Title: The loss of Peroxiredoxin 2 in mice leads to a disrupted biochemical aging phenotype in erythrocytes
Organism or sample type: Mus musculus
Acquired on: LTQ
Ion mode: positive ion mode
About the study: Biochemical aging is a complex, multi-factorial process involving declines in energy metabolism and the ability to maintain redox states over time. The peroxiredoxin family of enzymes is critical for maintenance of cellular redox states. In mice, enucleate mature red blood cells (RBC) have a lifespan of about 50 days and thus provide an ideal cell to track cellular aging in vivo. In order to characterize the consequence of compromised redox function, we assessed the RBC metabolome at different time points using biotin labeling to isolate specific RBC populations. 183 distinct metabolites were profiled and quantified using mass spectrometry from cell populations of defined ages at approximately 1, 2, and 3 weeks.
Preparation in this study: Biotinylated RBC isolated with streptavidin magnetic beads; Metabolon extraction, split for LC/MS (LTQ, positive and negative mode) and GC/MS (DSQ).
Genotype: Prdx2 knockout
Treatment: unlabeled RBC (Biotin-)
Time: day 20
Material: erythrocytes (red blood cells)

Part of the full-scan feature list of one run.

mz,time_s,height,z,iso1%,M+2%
428.1,360,3.1e4,-,-,-
794.4,360,2.4e4,-,-,-
850.7,360,2.3e4,-,-,-
969.7,360,2.3e4,-,-,-
504.2,360,1.5e4,-,-,-
728.8,360,1.5e4,-,-,-
871.9,360,1.3e4,-,-,-
606.4,360,1.1e4,-,-,-
748.5,360,5.3e4,1,60,-
523.9,360,4.0e4,-,-,-
718.6,360,3.8e4,-,-,-
954.5,360,2.4e4,-,-,-
837.5,360,2.4e4,-,-,-
498.2,360,2.2e4,-,-,-
485.1,360,1.9e4,-,-,-
529.3,360,1.7e4,-,-,-
494.2,360,1.6e4,-,-,-
545.2,360,1.6e4,-,-,-
620.4,360,1.5e4,-,-,-
706.6,360,1.5e4,-,-,-
820.0,360,1.4e4,-,-,-
509.9,360,1.2e4,-,-,-
514.3,360,1.2e4,-,-,-
415.7,360,1.1e4,-,-,-
526.3,360,1.0e4,-,-,-
756.2,360,1.0e4,-,-,-
857.8,360,9.2e3,-,-,-
467.8,361,4.2e4,-,-,-
793.4,361,2.5e4,-,-,-
525.2,361,1.7e4,-,-,-
945.7,361,1.2e4,-,-,-
437.5,361,1.2e4,-,-,-
653.1,361,1.2e4,-,-,-
306.2,361,1.2e4,-,-,-
650.6,361,1.1e4,-,-,-
596.7,361,1.0e4,-,-,-
985.2,361,9.8e3,-,-,-
451.8,361,9.4e3,-,-,-
867.1,361,8.8e3,-,-,-
496.0,361,5.5e4,-,-,-
208.3,361,3.4e4,-,-,-
480.3,361,1.4e4,-,-,-
747.3,361,1.2e4,-,-,-
352.3,361,1.1e4,-,-,-
843.7,362,2.8e4,-,-,-
904.2,362,8.5e3,-,-,-
844.8,362,3.2e4,-,-,-
841.9,362,1.5e4,-,-,-
792.3,363,3.0e4,-,-,-
842.6,363,1.5e4,-,-,-
320.1,363,1.0e4,-,-,-
672.0,363,2.1e4,-,-,-
364.6,363,1.3e4,-,-,-
889.1,363,1.2e4,-,-,-
930.4,363,1.1e4,-,-,-
287.2,363,9.5e3,-,-,-
252.1,363,9.1e3,-,-,-
812.4,363,5.3e4,-,-,-
963.5,363,2.3e4,-,-,-
133.1,363,2.2e4,-,-,-
663.7,363,1.6e4,-,-,-
673.5,363,1.3e4,-,-,-
791.5,363,1.3e4,-,-,-
145.1,363,1.1e4,-,-,-
358.2,363,1.1e4,-,-,-
284.0,363,1.1e4,-,-,-
336.9,364,2.8e4,-,-,-
702.7,364,1.4e4,-,-,-
129.1,364,3.6e4,-,-,-
721.5,364,2.2e4,-,-,-
764.4,364,1.5e4,-,-,-
371.2,364,1.3e4,-,-,-
902.5,364,1.2e4,-,-,-
688.0,364,1.1e4,-,-,-
335.2,364,1.1e4,-,-,-
385.5,365,2.1e4,-,-,-
406.0,365,2.1e4,-,-,-
351.3,365,9.4e3,-,-,-
745.4,365,3.6e4,-,-,-
835.1,365,2.3e4,-,-,-
329.3,365,2.2e4,-,-,-
682.3,365,1.5e4,-,-,-
265.1,365,1.5e4,-,-,-
848.8,365,1.4e4,-,-,-
645.5,365,1.3e4,-,-,-
834.0,365,1.3e4,-,-,-
610.0,365,9.7e3,-,-,-
940.2,365,9.2e3,-,-,-
482.3,365,8.8e3,-,-,-
818.6,365,2.8e4,-,-,-
160.3,365,2.2e4,-,-,-
321.2,365,1.9e4,-,-,-
466.2,365,1.6e4,-,-,-
346.2,365,1.6e4,-,-,-
884.8,365,1.5e4,-,-,-
578.5,365,1.4e4,-,-,-
601.6,365,1.3e4,-,-,-
984.4,365,1.3e4,-,-,-
249.9,365,1.2e4,-,-,-
962.2,365,1.2e4,-,-,-
485.5,365,1.1e4,-,-,-
154.3,365,1.0e4,-,-,-
118.2,365,9.8e3,-,-,-
577.3,365,9.8e3,-,-,-
510.8,365,8.6e3,-,-,-
921.0,365,8.5e3,-,-,-
844.3,366,2.7e4,-,-,-
725.6,366,2.4e4,-,-,-
843.4,366,2.3e4,-,-,-
703.2,366,2.2e4,-,-,-
425.2,366,2.1e4,-,-,-
899.5,366,1.7e4,-,-,-
890.1,366,1.5e4,-,-,-
460.6,366,1.4e4,-,-,-
728.4,366,1.1e4,-,-,-
690.4,366,9.5e3,-,-,-
434.7,366,6.0e4,-,-,-
278.3,366,4.5e4,-,-,-
213.0,366,3.1e4,-,-,-
264.1,366,2.3e4,-,-,-
239.2,366,2.0e4,-,-,-
704.2,366,1.9e4,-,-,-
870.8,366,1.6e4,-,-,-
671.2,366,1.5e4,-,-,-
956.0,366,1.4e4,-,-,-
854.5,366,1.4e4,-,-,-
868.4,366,1.2e4,-,-,-
448.4,366,1.1e4,-,-,-
261.3,366,1.0e4,-,-,-
872.6,366,9.5e3,-,-,-
330.8,367,6.3e4,-,-,-
490.1,367,5.0e4,1,43,16
730.3,367,4.0e4,-,-,-
306.4,367,3.9e4,-,-,-
189.0,367,3.0e4,-,-,-
405.3,367,2.9e4,-,-,-
436.9,367,2.7e4,-,-,-
876.1,367,2.7e4,-,-,-
774.4,367,2.7e4,-,-,-
414.2,367,2.5e4,-,-,-
276.1,367,2.1e4,-,-,-
290.1,367,2.1e4,-,-,-
496.0,367,2.0e4,-,-,-
771.3,367,2.0e4,-,-,-
477.4,367,1.9e4,-,-,-
340.2,367,1.8e4,-,-,-
586.3,367,1.7e4,-,-,-
350.2,367,1.6e4,-,-,-
447.3,367,1.5e4,-,-,-
630.3,367,1.4e4,-,-,-
833.4,367,1.4e4,-,-,-
886.4,367,1.3e4,-,-,-
374.2,367,1.2e4,-,-,-
579.8,367,8.9e3,-,-,-
681.8,367,5.1e4,-,-,-
646.5,367,4.3e4,-,-,-
896.4,367,3.1e4,-,-,-
720.2,367,2.1e4,-,-,-
572.1,367,1.8e4,-,-,-
321.9,367,1.6e4,-,-,-
922.5,367,1.5e4,-,-,-
370.3,367,1.5e4,-,-,-
714.4,367,1.5e4,-,-,-
471.3,367,1.5e4,-,-,-
556.2,367,1.5e4,-,-,-
414.5,367,1.4e4,-,-,-
349.3,367,1.4e4,-,-,-
506.2,367,1.3e4,-,-,-
819.6,367,1.3e4,-,-,-
466.9,367,1.2e4,-,-,-
514.2,367,1.2e4,-,-,-
644.0,367,8.4e3,-,-,-
329.9,367,6.6e4,-,-,-
835.5,367,4.0e4,-,-,-
701.2,367,3.7e4,-,-,-
647.3,367,3.6e4,1,53,21
257.1,367,3.0e4,-,-,-
300.1,367,2.0e4,-,-,-
673.9,367,1.7e4,-,-,-
508.1,367,1.4e4,-,-,-
348.2,367,1.3e4,-,-,-
782.4,367,1.2e4,-,-,-
145.2,367,1.1e4,-,-,-
128.3,367,1.1e4,-,-,-
609.6,367,9.7e3,-,-,-
435.1,368,4.3e4,-,-,-
720.6,368,4.0e4,-,-,-
681.3,368,3.9e4,-,-,-
406.5,368,3.6e4,-,-,-
361.4,368,3.1e4,-,-,-
770.5,368,2.5e4,-,-,-
344.2,368,2.2e4,-,-,-
450.1,368,2.1e4,-,-,-
691.9,368,1.9e4,-,-,-
470.3,368,1.8e4,-,-,-
540.2,368,1.8e4,1,51,-
722.8,368,1.6e4,-,-,-
925.5,368,1.3e4,-,-,-
277.2,368,1.2e4,-,-,-
511.1,368,9.9e3,-,-,-
